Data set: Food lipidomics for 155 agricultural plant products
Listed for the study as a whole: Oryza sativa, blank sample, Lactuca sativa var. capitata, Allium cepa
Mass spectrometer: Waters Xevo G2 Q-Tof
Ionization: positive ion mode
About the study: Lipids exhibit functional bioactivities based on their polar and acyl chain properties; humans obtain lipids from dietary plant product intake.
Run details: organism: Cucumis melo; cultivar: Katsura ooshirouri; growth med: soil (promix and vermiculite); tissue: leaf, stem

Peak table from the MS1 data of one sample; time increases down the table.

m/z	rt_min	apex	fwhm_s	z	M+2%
573.487	12.00	3.5e2	6	-	-
690.474	12.00	3.3e2	2	-	-
871.574	12.00	6.8e2	6	-	-
207.156	12.00	5.0e2	2	-	-
170.127	12.01	1.3e3	3	-	-
158.153	12.01	5.7e2	1	-	-
149.025	12.01	9.6e2	8	-	-
392.290	12.01	5.5e2	2	-	-
207.159	12.01	3.8e2	6	-	-
671.458	12.02	4.4e2	2	-	-
690.488	12.02	4.6e2	2	-	-
835.793	12.02	3.5e2	2	-	-
894.545	12.02	3.1e2	6	-	-
183.149	12.03	7.4e2	7	-	-
690.511	12.03	6.8e2	2	-	-
151.123	12.03	5.8e2	7	-	-
279.163	12.03	3.7e2	5	-	-
142.123	12.04	7.3e2	5	-	-
1204.336	12.04	3.1e2	1	-	-
199.171	12.04	3.5e2	3	-	-
156.134	12.05	3.3e2	1	-	-
794.793	12.05	3.2e2	3	-	-
207.164	12.05	3.4e2	3	-	-
450.365	12.05	3.2e2	5	-	-
158.151	12.07	3.6e2	3	-	-
871.564	12.07	5.0e2	3	-	-
712.485	12.07	3.8e2	2	-	-
207.158	12.07	4.5e2	2	-	-
139.120	12.07	3.9e2	4	-	-
427.376	12.08	5.8e2	2	-	-
183.155	12.08	4.0e2	2	-	-
693.451	12.08	3.6e2	6	-	-
155.118	12.09	5.3e2	3	-	-
836.799	12.09	3.1e2	4	-	-
125.108	12.10	7.0e2	3	-	-
836.818	12.10	4.2e2	3	-	-
713.499	12.10	3.4e2	1	-	-
114.091	12.10	6.2e2	2	-	-
688.502	12.11	8.7e2	2	-	-
156.141	12.11	3.4e2	4	-	-
409.382	12.11	1.2e3	7	-	-
693.436	12.11	5.1e2	4	-	-
156.137	12.12	4.5e2	3	-	-
436.342	12.12	3.1e2	3	-	-
338.339	12.12	3.8e2	6	-	-
183.147	12.13	6.9e2	5	-	-
301.211	12.13	6.4e2	1	-	-
171.151	12.13	7.4e2	3	-	-
114.094	12.14	7.0e2	3	-	-
756.542	12.14	5.5e2	2	-	-
155.111	12.14	3.6e2	2	-	-
199.171	12.14	3.4e2	2	-	-
125.106	12.15	5.9e2	2	-	-
713.475	12.15	5.0e2	2	-	-
183.149	12.15	8.3e2	5	-	-
712.495	12.15	4.4e2	3	-	-
835.782	12.15	4.0e2	2	-	-
301.221	12.15	3.6e2	1	-	-
794.766	12.16	4.7e2	7	-	-
137.112	12.16	3.3e2	1	-	-
279.160	12.16	4.4e2	3	-	-
147.935	12.17	8.5e2	1	-	-
872.577	12.17	4.6e2	9	-	-
690.507	12.17	6.0e2	5	-	-
695.475	12.17	3.7e2	3	-	-
338.348	12.17	3.4e2	3	-	-
209.155	12.17	3.1e2	2	-	-
129.108	12.18	4.0e2	1	-	-
301.214	12.18	5.1e2	5	-	-
190.959	12.19	6.0e2	4	-	-
391.269	12.19	5.8e2	2	-	-
279.155	12.19	5.2e2	2	-	-
158.153	12.19	4.8e2	3	-	-
1051.005	12.19	3.2e2	4	-	-
170.131	12.20	1.3e3	8	-	-
960.940	12.20	7.2e2	2	-	-
125.107	12.20	6.1e2	2	-	-
1052.005	12.20	4.3e2	3	-	-
156.141	12.20	4.1e2	2	-	-
690.492	12.20	4.1e2	4	-	-
149.931	12.20	9.8e2	20	-	-
114.091	12.20	7.8e2	6	-	-
871.573	12.20	6.8e2	5	-	-
893.538	12.20	5.0e2	7	-	-
710.458	12.20	3.3e2	4	-	-
409.379	12.21	9.8e2	4	1	-
691.501	12.21	3.8e2	3	-	-
716.519	12.21	3.2e2	4	-	-
894.531	12.21	6.0e2	2	-	-
170.156	12.21	3.1e2	2	-	-
207.167	12.21	3.1e2	2	-	-
188.958	12.22	8.0e2	15	-	-
139.121	12.22	8.0e2	2	-	-
712.480	12.22	5.1e2	2	-	-
128.111	12.22	6.5e2	2	-	-
151.121	12.22	3.8e2	3	-	-
171.146	12.22	3.4e2	5	-	-
691.491	12.22	3.2e2	2	-	-
149.025	12.23	1.0e3	8	-	-
151.125	12.23	5.4e2	3	-	-
131.105	12.23	3.4e2	1	-	-
219.173	12.23	5.5e2	1	-	-
147.932	12.24	1.1e3	13	-	-
794.788	12.24	4.0e2	2	-	-
427.372	12.24	3.9e2	3	-	-
960.957	12.25	9.6e2	3	-	-
112.112	12.25	5.0e2	1	-	-
199.171	12.25	3.5e2	2	-	-
688.477	12.25	6.0e2	3	-	-
982.947	12.26	6.3e2	1	1	-
149.024	12.26	9.5e2	2	-	-
690.507	12.26	5.8e2	2	-	-
142.128	12.26	4.2e2	2	-	-
338.345	12.27	3.7e2	2	-	-
450.348	12.27	3.4e2	2	-	-
1002.982	12.27	3.1e2	5	-	-
419.312	12.27	3.0e2	1	-	-
155.118	12.27	6.7e2	9	-	-
183.100	12.27	6.1e2	2	-	-
427.379	12.27	5.4e2	2	-	-
137.105	12.27	3.2e2	4	-	-
872.568	12.28	8.9e2	1	-	-
171.150	12.28	7.4e2	2	-	-
689.489	12.28	4.2e2	3	-	-
171.140	12.29	6.7e2	2	-	-
960.944	12.29	1.1e3	1	-	-
188.951	12.29	1.1e3	2	-	-
427.375	12.30	6.0e2	1	1	-
151.121	12.30	6.7e2	3	-	-
871.556	12.30	6.0e2	2	-	-
392.289	12.30	5.3e2	2	-	-
450.361	12.30	3.9e2	1	-	-
156.135	12.30	3.1e2	2	-	-
114.093	12.31	5.8e2	5	-	-
167.035	12.31	3.5e2	4	-	-
983.966	12.31	3.4e2	3	-	-
689.479	12.31	3.4e2	3	-	-
688.493	12.31	9.4e2	12	-	-
156.138	12.31	3.9e2	4	-	-
536.441	12.31	3.3e2	9	-	-
155.117	12.32	4.6e2	2	-	-
170.153	12.32	3.4e2	3	-	-
712.490	12.32	4.0e2	2	1	-
223.170	12.33	4.9e2	1	-	-
689.516	12.33	4.6e2	2	-	-
129.107	12.33	4.1e2	2	-	-
690.495	12.34	6.0e2	3	-	-
688.476	12.34	5.3e2	2	-	-
693.431	12.34	4.5e2	2	-	-
961.967	12.34	3.9e2	4	-	-
171.107	12.34	3.6e2	1	-	-
711.461	12.34	3.4e2	3	-	-
207.158	12.34	7.1e2	2	-	-
962.954	12.35	3.6e2	4	-	-
118.089	12.35	3.3e2	2	-	-
129.104	12.35	5.8e2	10	-	-
392.294	12.35	4.1e2	3	-	-
125.108	12.36	7.1e2	14	-	-
142.123	12.36	5.3e2	6	-	-
183.150	12.36	8.2e2	3	-	-
338.340	12.36	4.6e2	3	-	-
155.119	12.37	8.7e2	2	-	-
207.155	12.37	5.6e2	2	-	-
689.505	12.37	3.4e2	2	-	-
961.949	12.37	3.7e2	2	-	-
156.144	12.37	3.5e2	2	-	-
184.146	12.38	3.2e2	3	-	-
688.492	12.38	8.0e2	3	-	-
155.109	12.39	3.9e2	2	-	-
695.472	12.39	3.2e2	2	-	-
279.156	12.39	6.5e2	3	-	-
691.501	12.39	3.5e2	2	-	-
171.149	12.40	4.9e2	3	-	-
235.168	12.40	3.3e2	2	-	-
712.484	12.40	3.2e2	1	-	-
137.106	12.40	3.2e2	2	-	-
690.516	12.40	3.1e2	2	-	-
149.024	12.40	9.5e2	14	-	-
893.534	12.40	4.4e2	7	-	-
167.037	12.40	3.3e2	6	-	-
129.065	12.41	3.8e2	2	-	-
207.154	12.41	3.9e2	3	-	-
170.151	12.41	3.1e2	1	-	-
183.146	12.42	6.9e2	2	-	-
392.279	12.42	4.8e2	4	-	-
693.451	12.42	3.1e2	5	-	-
198.161	12.42	3.0e2	2	-	-
156.134	12.42	7.5e2	2	-	-
392.289	12.43	5.4e2	4	-	-
111.089	12.43	4.9e2	2	-	-
691.511	12.43	3.2e2	2	-	-
536.430	12.44	3.9e2	3	-	-
171.144	12.44	3.7e2	3	-	-
279.160	12.44	3.4e2	3	-	-
170.130	12.45	1.5e3	5	-	-
688.481	12.46	5.8e2	2	-	-
155.113	12.46	4.9e2	2	-	-
428.371	12.46	3.9e2	1	-	-
301.219	12.46	3.7e2	5	-	-
894.552	12.46	3.5e2	5	-	-
171.148	12.47	6.5e2	2	-	-
689.500	12.47	3.4e2	4	-	-
690.512	12.47	4.8e2	2	-	-
139.126	12.48	6.6e2	2	-	-
167.031	12.48	5.0e2	3	-	-
155.119	12.48	6.5e2	4	-	-
338.343	12.48	4.2e2	2	-	-
712.499	12.48	3.9e2	2	-	-
137.108	12.48	3.3e2	2	-	-
149.932	12.48	9.9e2	17	-	-
693.454	12.48	4.2e2	2	-	-
190.957	12.49	8.3e2	2	-	-
392.285	12.49	4.3e2	1	-	-
689.483	12.50	5.0e2	5	-	-
893.529	12.50	3.9e2	4	-	-
142.121	12.50	3.7e2	5	-	-
1050.977	12.50	3.2e2	3	-	-
183.151	12.51	1.4e3	2	-	-
149.021	12.51	1.0e3	2	-	-
427.377	12.51	5.6e2	5	-	-
158.155	12.51	4.1e2	6	-	-
279.153	12.52	3.9e2	2	-	-
128.108	12.52	9.9e2	16	-	-
125.105	12.52	5.6e2	5	-	-
907.540	12.52	3.8e2	2	-	-
156.142	12.52	3.6e2	2	-	-
116.104	12.52	3.1e2	2	-	-
139.120	12.53	8.1e2	3	-	-
392.278	12.53	4.4e2	2	-	-
450.368	12.54	3.1e2	3	-	-
1051.000	12.54	4.7e2	5	-	-
688.468	12.55	9.9e2	2	-	-
301.215	12.55	4.9e2	5	-	-
167.035	12.55	3.5e2	3	-	-
114.092	12.55	1.0e3	6	-	-
188.962	12.56	8.2e2	2	-	-
1051.978	12.56	3.5e2	3	-	-
327.076	12.56	3.2e2	2	-	-
183.145	12.56	8.2e2	2	-	-
112.111	12.56	4.7e2	2	-	-
170.155	12.57	3.5e2	2	-	-
714.503	12.57	3.5e2	3	-	-
170.130	12.57	1.5e3	19	-	-
427.383	12.57	3.4e2	3	-	-
171.151	12.58	5.5e2	8	-	-
118.088	12.58	3.8e2	2	-	-
284.217	12.58	5.3e2	2	-	-
871.580	12.58	5.0e2	2	-	-
151.125	12.58	5.4e2	7	-	-
690.519	12.59	4.8e2	3	1	-
690.486	12.60	5.8e2	2	-	-
712.490	12.60	4.8e2	5	1	-
1052.010	12.60	3.7e2	2	-	-
199.173	12.60	3.1e2	2	-	-
188.958	12.60	8.4e2	23	-	-
171.155	12.60	5.3e2	1	-	-
125.107	12.60	5.0e2	1	-	-
279.157	12.60	4.0e2	4	-	-
207.162	12.60	3.8e2	7	-	-
146.115	12.60	3.6e2	2	-	-
427.373	12.60	3.4e2	2	-	-
142.121	12.61	5.3e2	3	-	-
217.107	12.61	3.7e2	2	-	-
129.104	12.62	6.6e2	3	-	-
151.120	12.62	3.3e2	3	-	-
691.507	12.63	4.5e2	1	1	-
118.086	12.63	3.9e2	6	-	-
756.549	12.63	3.7e2	2	-	-
688.493	12.64	1.1e3	12	1	-
139.122	12.64	4.9e2	4	-	-
128.107	12.65	8.6e2	13	-	-
690.504	12.65	6.6e2	7	-	-
279.160	12.65	3.7e2	2	-	-
190.951	12.65	5.0e2	3	-	-
392.291	12.65	3.3e2	3	-	-
147.932	12.66	1.2e3	34	-	-
190.958	12.66	8.4e2	3	-	-
338.340	12.66	3.0e2	2	-	-
170.156	12.66	4.5e2	1	-	-
237.187	12.66	3.4e2	2	-	-
695.455	12.67	3.9e2	4	-	-
149.025	12.68	9.2e2	4	-	-
694.472	12.68	3.5e2	1	-	-
125.108	12.68	9.2e2	2	-	-
129.102	12.68	7.0e2	2	-	-
715.426	12.68	3.2e2	1	-	-
427.371	12.68	3.2e2	3	-	-
199.166	12.68	3.8e2	2	-	-
129.092	12.68	3.0e2	2	-	-
710.472	12.69	8.0e2	2	-	-
149.930	12.69	8.3e2	3	-	-
714.494	12.69	5.9e2	2	-	-
756.539	12.70	3.2e2	3	-	-
155.118	12.71	6.0e2	2	-	-
118.086	12.71	3.9e2	9	-	-
156.138	12.72	7.1e2	2	-	-
190.962	12.72	6.6e2	2	-	-
149.023	12.72	4.7e2	5	-	-
183.143	12.72	4.0e2	3	-	-
693.453	12.72	4.7e2	9	-	-
716.517	12.72	3.8e2	4	-	-
146.119	12.72	3.1e2	2	-	-
693.436	12.72	7.1e2	5	-	-
129.105	12.72	3.4e2	3	-	-
712.489	12.73	8.4e2	11	1	-
391.288	12.73	6.9e2	2	-	-
125.109	12.73	4.1e2	1	-	-
671.469	12.73	3.2e2	2	-	-
112.113	12.74	4.1e2	2	-	-
689.498	12.75	5.4e2	6	-	-
691.512	12.76	3.8e2	2	-	-
129.103	12.76	4.1e2	3	-	-
151.130	12.76	3.2e2	2	-	-
190.959	12.77	1.0e3	10	-	-
575.503	12.77	4.3e2	2	-	-
139.121	12.77	4.1e2	2	-	-
251.183	12.77	3.2e2	5	-	-
719.455	12.77	3.1e2	3	-	-
142.125	12.78	3.4e2	2	-	-
690.507	12.79	8.1e2	2	-	-
251.187	12.79	4.0e2	4	-	-
137.108	12.79	3.3e2	2	-	-
691.501	12.79	3.3e2	4	1	-
673.469	12.80	3.7e2	4	-	-
207.154	12.80	3.4e2	2	-	-
716.511	12.81	5.0e2	4	-	-
156.139	12.81	3.3e2	3	-	-
713.488	12.81	4.9e2	3	-	-
183.150	12.82	5.2e2	6	-	-
171.153	12.82	4.3e2	2	-	-
151.121	12.82	4.5e2	2	-	-
710.485	12.82	3.9e2	2	-	-
694.451	12.82	3.6e2	9	-	-
149.024	12.82	3.2e2	3	-	-
689.502	12.83	6.1e2	1	-	-
301.216	12.84	4.3e2	2	-	-
129.100	12.84	5.1e2	1	-	-
741.516	12.84	3.5e2	1	-	-
146.117	12.85	5.4e2	2	-	-
155.119	12.85	4.3e2	2	-	-
170.128	12.87	9.5e2	16	1	-
671.468	12.87	3.8e2	3	-	-
149.019	12.87	3.1e2	2	-	-
149.932	12.88	1.2e3	29	-	-
171.149	12.88	9.8e2	2	-	-
689.494	12.88	8.4e2	3	-	-
188.959	12.88	9.3e2	12	-	-
200.058	12.89	3.3e2	2	-	-
714.500	12.89	8.7e2	2	-	-
391.288	12.89	5.1e2	2	-	-
690.506	12.90	1.3e3	5	-	-
169.131	12.90	4.9e2	2	-	-
129.101	12.90	4.0e2	3	-	-
688.470	12.92	5.7e2	2	-	-
169.135	12.92	7.9e2	3	-	-
712.497	12.94	5.1e2	2	-	-
188.951	12.94	4.5e2	2	-	-
716.526	12.94	4.5e2	2	-	-
114.091	12.94	6.0e2	3	-	-
188.963	12.94	5.7e2	2	-	-
710.479	12.94	3.6e2	1	-	-
689.483	12.94	3.3e2	3	-	-
198.161	12.94	3.0e2	1	-	-
207.159	12.95	3.8e2	2	-	-
125.111	12.95	3.1e2	1	-	-
139.998	12.95	4.7e2	2	-	-
688.489	12.97	9.3e2	4	-	-
690.513	12.97	7.6e2	5	1	-
183.151	12.97	3.6e2	6	-	-
111.088	12.97	6.0e2	2	-	-
128.105	12.99	5.1e2	2	-	-
125.107	12.99	6.5e2	2	-	-
710.475	12.99	3.6e2	5	-	-
188.956	13.00	9.0e2	5	-	-
689.470	13.01	3.0e2	2	-	-
111.089	13.02	4.4e2	3	-	-
190.958	13.03	6.5e2	7	-	-
391.282	13.03	3.1e2	6	-	-
111.095	13.04	3.6e2	5	-	-
129.102	13.04	3.4e2	2	-	-
712.483	13.05	3.0e2	2	-	-
688.477	13.05	6.8e2	2	-	-
688.493	13.06	4.8e2	3	-	-
188.957	13.07	1.1e3	4	-	-
128.106	13.07	3.9e2	4	-	-
147.933	13.08	8.6e2	6	-	-
186.045	13.08	4.3e2	2	-	-
200.060	13.08	3.7e2	3	-	-
712.489	13.09	4.1e2	3	-	-
200.062	13.10	3.2e2	4	-	-
129.098	13.10	3.5e2	2	-	-
171.149	13.11	7.5e2	14	-	-
128.109	13.12	4.1e2	2	-	-
144.988	13.13	3.8e2	2	-	-
190.957	13.13	6.1e2	6	-	-
688.480	13.14	3.7e2	3	-	-
129.106	13.15	3.2e2	4	-	-
118.086	13.17	4.7e2	1	-	-
122.070	13.17	3.6e2	1	-	-
171.151	13.18	7.5e2	2	-	-
